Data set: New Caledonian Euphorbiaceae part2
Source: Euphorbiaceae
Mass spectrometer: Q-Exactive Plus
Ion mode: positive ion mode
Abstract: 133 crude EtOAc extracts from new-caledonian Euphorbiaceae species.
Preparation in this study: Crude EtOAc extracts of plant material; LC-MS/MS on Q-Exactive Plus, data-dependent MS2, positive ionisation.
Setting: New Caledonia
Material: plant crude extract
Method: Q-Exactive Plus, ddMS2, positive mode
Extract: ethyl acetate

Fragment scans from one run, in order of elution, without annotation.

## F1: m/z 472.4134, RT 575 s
strong (>30%): 164.1067 165.0909 194.1175 206.1174
medium (5-30%): 55.0548 57.0706 69.0704 71.0860 83.0860 85.1017 97.1013 111.1167 135.0803 147.0802 149.0960 152.1069 166.0946 175.1117 195.1204 202.1223 207.1208 426.4070 454.4027
weak (<5%): 165.1115 188.1065

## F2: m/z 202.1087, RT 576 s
strong (>30%): 161.0821
medium (5-30%): 93.0450 120.0558 121.0640 162.0898 179.0927 202.1088
weak (<5%): 79.0295 134.0711 175.0977

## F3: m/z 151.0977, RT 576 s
strong (>30%): 110.0717 111.0795 151.0978
medium (5-30%): 67.0298 68.0502 69.0454 82.0657 83.0609 84.0562 109.0766 124.0872 134.0714
weak (<5%): 56.0502 68.0332 81.0454 93.0452 95.0610 97.0765 107.0607 122.0715 123.0919 135.0919

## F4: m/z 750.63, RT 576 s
strong (>30%): 750.6326
weak (<5%): 465.3542

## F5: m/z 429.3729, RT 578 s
strong (>30%): 165.0911
medium (5-30%): 57.0706 71.0862 81.0704 85.1017 149.0962 163.1119 164.0835 175.1116 177.0911 191.1067 205.1226 219.1376
weak (<5%): 64.0310 69.0705 83.0860 95.0860 109.1015 166.0947 201.1272

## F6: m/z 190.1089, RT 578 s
strong (>30%): 80.0501 107.0607 148.0870 149.0821 150.0904 190.1087
medium (5-30%): 66.0345 67.0296 68.0501 81.0453 83.0611 95.0610 108.0565 109.0763 110.0714 111.0793 121.0761 122.0718 123.0667 124.0876 132.0561 136.0874 147.0667 161.0826 163.0981 173.0825
weak (<5%): 135.0801 146.0716

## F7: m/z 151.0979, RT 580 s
strong (>30%): 110.0716 111.0794 151.0976
medium (5-30%): 67.0297 68.0501 69.0453 83.0608 84.0561 109.0765 124.0870 134.0712
weak (<5%): 56.0502 68.0331 82.0655 93.0450 95.0607 97.0764 107.0607 122.0715 123.0918 135.0917

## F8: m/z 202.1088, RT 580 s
strong (>30%): 161.0821
medium (5-30%): 93.0451 120.0558 162.0893 179.0926 202.1087
weak (<5%): 79.0296 121.0637 134.0715 175.0975

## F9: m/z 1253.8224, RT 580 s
strong (>30%): 515.2439 531.2391 559.2336 591.2604 609.2700
medium (5-30%): 459.2156 460.2234 475.2107 485.2337 503.2437 513.2258 516.2476 518.2317 521.2585 532.2410 535.2339 541.2206 547.2275 548.2426 549.2501 550.2543 560.2349 563.2617 577.2437 592.2626 607.2556 608.2604 610.2723

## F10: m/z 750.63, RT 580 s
strong (>30%): 750.6331
weak (<5%): 65.9973 95.0858 107.0861 109.1019 121.1016 465.3566

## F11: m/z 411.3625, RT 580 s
strong (>30%): 57.0707 69.0705 71.0861 81.0704 83.0860 95.0861 97.0652 135.1167 175.1119 411.3619
medium (5-30%): 55.0549 85.1015 93.0701 97.1016 107.0860 109.0654 109.1015 111.1172 121.1011 123.1170 147.1169 149.0962 149.1325 161.0964 163.1118 163.1481 177.1637 275.2729

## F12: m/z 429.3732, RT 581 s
strong (>30%): 165.0910
medium (5-30%): 57.0706 71.0861 81.0704 85.1017 95.0859 149.0961 163.1116 164.0833 175.1118 177.0908 191.1064 205.1222 219.1377
weak (<5%): 64.0261 69.0706 109.1016 137.0963 166.0943 177.1270 201.1276

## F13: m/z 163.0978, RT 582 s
strong (>30%): 54.0346 81.0453 122.0715 136.0870 163.0978
medium (5-30%): 72.9378 95.0608 113.9640 121.0642 121.0761 123.0802 146.0714
weak (<5%): 68.0501 80.0374 97.0763 120.0560 131.9744 140.0819

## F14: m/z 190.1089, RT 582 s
strong (>30%): 80.0500 107.0608 148.0869 149.0820 150.0903 190.1083
medium (5-30%): 56.0502 66.0344 67.0297 68.0501 81.0452 83.0609 95.0609 97.0766 108.0564 109.0764 110.0716 111.0794 122.0715 124.0871 136.0869 147.0668 150.1025 163.0978 167.0068 173.0821
weak (<5%): 120.0562 133.1013

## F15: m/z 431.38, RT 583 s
strong (>30%): 164.0831 165.0909
medium (5-30%): 57.0706 71.0861 166.0943 205.1223 206.1253
weak (<5%): 85.1017 136.0887 149.0959 163.1116 164.1136 167.0702 167.0964 177.0909 178.0946 191.1063 192.1097 431.3829

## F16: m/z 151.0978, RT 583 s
strong (>30%): 110.0717 111.0795 151.0978
medium (5-30%): 67.0297 68.0501 69.0454 82.0657 83.0609 84.0562 109.0765 110.0834 124.0872 134.0713
weak (<5%): 56.0503 58.0658 59.0612 68.0331 81.0451 93.0453 95.0609 97.0766 107.0608 122.0713 123.0919 135.0919

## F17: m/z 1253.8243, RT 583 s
strong (>30%): 503.2447 515.2450 531.2396 549.2502 559.2342 591.2604 609.2705
medium (5-30%): 459.2163 460.2251 475.2090 485.2323 518.2314 521.2491 532.2436 533.2545 535.2342 536.2397 541.2236 547.2330 548.2397 550.2545 560.2357 563.2659 577.2433 592.2643 607.2554 608.2592 610.2731

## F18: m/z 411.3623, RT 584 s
strong (>30%): 81.0704 411.3619
medium (5-30%): 55.0549 57.0705 63.9953 69.0705 71.0861 83.0860 85.1015 93.0704 95.0859 97.0651 97.1015 107.0494 107.0857 109.0653 109.1014 121.1014 123.1171 135.1167 149.1319 157.1011 163.1483
weak (<5%): 133.1012 145.1006 147.1168 159.1165 393.3503

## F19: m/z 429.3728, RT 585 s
strong (>30%): 165.0910
medium (5-30%): 57.0706 71.0861 81.0705 85.1017 95.0859 149.0962 163.1117 164.0833 166.0944 177.0909 191.1067 205.1223
weak (<5%): 64.0330 69.0706 109.1014 175.1118 187.1119 219.1378

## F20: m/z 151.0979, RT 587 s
strong (>30%): 110.0716 111.0794 151.0977
medium (5-30%): 67.0297 68.0501 69.0453 82.0657 83.0609 84.0561 109.0765 110.0832 124.0871 134.0712
weak (<5%): 56.0502 68.0331 81.0452 93.0451 95.0607 97.0765 107.0606 122.0714 123.0918 133.0758 135.0917

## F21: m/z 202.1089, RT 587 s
strong (>30%): 161.0822
medium (5-30%): 120.0558 134.0714 162.0874 179.0929 202.1089
weak (<5%): 79.0296 93.0452 121.0638 175.0975

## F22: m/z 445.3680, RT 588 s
strong (>30%): 57.0706 69.0705 71.0860 81.0703 83.0860 95.0859 97.1015 109.1013 139.0753
medium (5-30%): 55.0549 67.0548 85.1016 93.0703 107.0860 111.0807 111.1170 121.1012 123.1168 135.1167 137.0598 149.0961 149.1324 151.0751 163.1477 165.0545 165.0907 203.1068 307.2991

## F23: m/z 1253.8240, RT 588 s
strong (>30%): 503.2444 531.2389 549.2494 559.2336 591.2596 609.2701
medium (5-30%): 448.2164 460.2244 475.2104 485.2337 492.2524 504.2543 515.2438 518.2307 521.2613 532.2427 535.2290 536.2405 547.2326 548.2413 550.2570 560.2425 563.2666 577.2433 592.2657 607.2547 608.2593 610.2734

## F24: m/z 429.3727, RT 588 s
strong (>30%): 165.0909
medium (5-30%): 57.0705 71.0861 85.1015 95.0858 149.0959 163.1115 164.0830 175.1115 177.0909 191.1066 205.1220
weak (<5%): 64.0277 69.0704 81.0702 83.0860 109.1013 166.0943 219.1376

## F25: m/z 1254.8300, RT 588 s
strong (>30%): 503.2434 518.2311 531.2389 532.2418 549.2486 559.2330 591.2596 592.2629 609.2699 610.2734
medium (5-30%): 460.2231 475.2093 485.2326 504.2484 515.2430 516.2474 519.2341 521.2617 533.2527 535.2319 536.2396 547.2307 548.2393 550.2542 560.2368 577.2436 607.2539 608.2592

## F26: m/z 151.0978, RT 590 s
strong (>30%): 110.0716 111.0794 151.0977
medium (5-30%): 67.0297 68.0501 69.0454 83.0609 84.0561 109.0765 124.0871 134.0713
weak (<5%): 68.0331 81.0453 82.0656 93.0452 95.0609 97.0763 107.0606 112.0828 122.0715 123.0920 135.0919

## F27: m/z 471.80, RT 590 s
strong (>30%): 164.0830 165.0911 430.3790
medium (5-30%): 205.1242 207.1019 407.1299
weak (<5%): 57.0705 87.0777

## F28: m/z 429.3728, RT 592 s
strong (>30%): 165.0911
medium (5-30%): 57.0706 64.0318 71.0862 81.0704 85.1017 95.0859 149.0961 163.1118 164.0834 175.1118 177.0911 191.1066 205.1222
weak (<5%): 69.0706 83.0860 109.1014 166.0946 187.1123 201.1274 219.1375

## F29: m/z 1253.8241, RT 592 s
strong (>30%): 503.2447 515.2441 518.2316 531.2394 549.2499 559.2339 591.2603 609.2706
medium (5-30%): 420.2309 459.2160 460.2248 475.2112 485.2339 519.2367 521.2496 532.2425 535.2328 536.2412 541.2266 547.2330 548.2399 550.2574 560.2363 577.2434 592.2648 607.2546 608.2610 610.2755

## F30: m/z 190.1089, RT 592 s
strong (>30%): 107.0607 148.0868 149.0820 150.0901 190.1078
medium (5-30%): 66.0345 67.0297 80.0500 81.0451 83.0609 108.0559 109.0764 110.0716 111.0794 121.0763 122.0715 124.0871 136.0872 147.0666 163.0980 167.0066 173.0823
weak (<5%): 95.0608 108.0634 132.0557 133.1009 134.0713 162.1027

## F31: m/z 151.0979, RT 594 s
strong (>30%): 110.0716 111.0794 151.0977
medium (5-30%): 67.0297 68.0501 69.0453 83.0608 84.0561 109.0765 124.0870 134.0713
weak (<5%): 59.0611 68.0331 82.0656 85.0767 93.0450 95.0609 97.0765 107.0609 122.0715 123.0916 135.0919

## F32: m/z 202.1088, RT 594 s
strong (>30%): 161.0822
medium (5-30%): 79.0296 93.0452 120.0558 162.0893 179.0929 202.1088
weak (<5%): 121.0642 134.0714 175.0976

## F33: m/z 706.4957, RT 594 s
strong (>30%): 439.2030 495.2656
medium (5-30%): 57.0706 383.1398 440.2072 496.2687 551.3282

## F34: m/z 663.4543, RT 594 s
strong (>30%): 383.1407 439.2034 495.2660
medium (5-30%): 57.0706 327.0776 440.2066 496.2693

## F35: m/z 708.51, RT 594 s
strong (>30%): 439.2033 440.2072 495.2660 496.2693
medium (5-30%): 57.0707 383.1407 384.1439 441.2097 497.2724 551.3286 552.3335

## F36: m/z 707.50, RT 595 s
strong (>30%): 439.2032 495.2659 496.2693
medium (5-30%): 57.0707 383.1407 440.2068 551.3286 552.3327
weak (<5%): 384.1447 497.2724

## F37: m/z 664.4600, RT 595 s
strong (>30%): 383.1402 439.2027 440.2061 495.2651 496.2686
medium (5-30%): 57.0706 327.0771 384.1434
weak (<5%): 497.2711

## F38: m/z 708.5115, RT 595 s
strong (>30%): 439.2027 440.2060 495.2652 496.2687
medium (5-30%): 57.0706 383.1404 384.1432 441.2094 497.2720 498.2762 551.3283 552.3315

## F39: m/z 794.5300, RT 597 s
strong (>30%): 85.0765
medium (5-30%): 86.0797 794.5377
weak (<5%): 131.0813

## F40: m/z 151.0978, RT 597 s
strong (>30%): 110.0716 111.0794 151.0976
medium (5-30%): 67.0297 68.0501 69.0453 82.0657 83.0608 84.0561 109.0764 124.0870 134.0713
weak (<5%): 59.0611 68.0331 81.0454 93.0451 95.0608 97.0764 107.0606 122.0713 123.0918 135.0917

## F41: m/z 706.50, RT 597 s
strong (>30%): 439.2031 495.2655
medium (5-30%): 57.0706 383.1407 496.2696 551.3286
weak (<5%): 440.2065

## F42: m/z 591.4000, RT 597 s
strong (>30%): 422.2112 478.2742 479.2708 534.3364 535.3336 591.3962
medium (5-30%): 57.0705 231.0980 233.0742 247.1800 250.1007 251.1037 289.1363 290.1399 291.1322 306.1634 307.1664 308.1595 366.1494 421.2090 423.2064 477.2711 533.3327
weak (<5%): 232.1015 309.0819 310.0875 311.0808 365.1476

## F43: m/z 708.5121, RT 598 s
strong (>30%): 439.2033 495.2660 496.2694
medium (5-30%): 57.0706 383.1408 384.1451 440.2069 497.2724 551.3276 552.3336
weak (<5%): 441.2108

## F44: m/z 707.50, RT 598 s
strong (>30%): 439.2032 495.2658 496.2692
medium (5-30%): 57.0707 383.1404 440.2071 551.3280 707.5038
weak (<5%): 384.1445 497.2739 552.3342

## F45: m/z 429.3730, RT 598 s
strong (>30%): 165.0912
medium (5-30%): 57.0707 71.0862 81.0705 85.1019 95.0860 149.0963 163.1119 164.0835 175.1117 177.0912 191.1067 205.1224 219.1375
weak (<5%): 69.0706 83.0863 109.1017 166.0946 201.1283 311.2945

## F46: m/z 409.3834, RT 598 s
strong (>30%): 81.0705 95.0861 107.0860 109.1016 121.1015 123.1171 135.1171 137.1326 149.1326 161.1326 163.1484
medium (5-30%): 69.0706 83.0860 93.0703 105.0702 111.1172 119.0859 133.1014 147.1171 151.1483 175.1483 177.1640 189.1638 201.1638 203.1803 257.2261 271.2423 308.8071

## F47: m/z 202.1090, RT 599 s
strong (>30%): 161.0824
medium (5-30%): 79.0296 93.0452 120.0560 134.0714 162.0898 202.1090
weak (<5%): 102.0918 121.0642 175.0980 179.0926

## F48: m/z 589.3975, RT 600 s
strong (>30%): 421.2085 477.2713 533.3339 589.3961
medium (5-30%): 231.0981 233.0739 250.1004 289.1366 306.1631 309.0834 365.1458
weak (<5%): 57.0706 118.9732 247.1801 422.2119 478.2726 534.3355

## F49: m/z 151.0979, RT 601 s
strong (>30%): 110.0716 111.0794 151.0977
medium (5-30%): 67.0297 68.0501 69.0453 83.0608 84.0562 109.0764 110.0833 124.0871 134.0713
weak (<5%): 68.0330 81.0452 82.0657 93.0451 95.0607 97.0766 107.0607 122.0715 123.0919 135.0917

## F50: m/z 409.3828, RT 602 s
strong (>30%): 81.0704 95.0860 109.1015 121.1014 123.1171 135.1169 137.1325 149.1325
medium (5-30%): 64.0334 69.0705 83.0860 93.0704 107.0859 111.1172 119.0861 133.1011 147.1168 151.1479 161.1325 163.1481 175.1480 177.1643 189.1642 203.1797 217.1959 245.2262 257.2256 271.2417

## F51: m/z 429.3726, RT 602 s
strong (>30%): 165.0910
medium (5-30%): 57.0706 71.0861 85.1017 95.0858 149.0961 163.1117 164.0831 175.1124 177.0910 191.1065 205.1223 219.1378
weak (<5%): 69.0704 81.0705 83.0861 109.1017 166.0945 311.2940
